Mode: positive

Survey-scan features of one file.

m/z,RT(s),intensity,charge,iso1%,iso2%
176.894,48,3.5e5,-,-,-
336.949,48,2.5e5,-,-,-
310.829,48,2.1e5,-,-,-
273.136,48,1.8e5,-,-,-
140.011,48,1.2e5,-,-,-
194.033,48,9.4e4,-,-,-
276.027,48,3.2e4,-,-,-
209.957,50,4.6e5,-,-,-
188.176,50,1.7e5,-,-,-
293.146,51,4.6e5,-,-,-
156.077,51,3.8e5,-,-,-
371.026,51,3.3e5,-,-,-
123.594,51,1.9e5,-,-,-
175.144,51,1.7e5,-,-,-
173.015,51,1.2e5,-,-,-
309.058,51,5.5e4,-,-,-
321.949,52,2.9e5,-,-,-
296.066,52,1.4e5,-,-,-
327.140,52,1.4e5,-,-,-
105.104,52,1.4e5,-,-,-
192.055,52,1.1e5,-,-,-
197.846,52,1.1e5,-,-,-
280.114,52,9.0e4,-,-,-
188.861,52,8.8e4,-,-,-
188.857,52,8.7e4,-,-,-
183.005,52,6.5e4,-,-,-
188.842,52,6.4e4,-,-,-
373.117,52,5.9e4,-,-,-
188.834,52,5.5e4,-,-,-
188.891,52,5.3e4,-,-,-
372.119,54,4.3e5,2,39,-
101.071,54,3.1e5,-,-,-
270.118,54,3.0e5,-,-,-
258.109,54,2.6e5,-,-,-
295.114,54,2.3e5,-,-,-
159.076,54,2.0e5,-,-,-
266.123,54,1.9e5,-,-,-
233.006,54,1.8e5,-,-,-
129.066,54,1.7e5,-,-,-
462.150,54,9.9e4,-,-,-
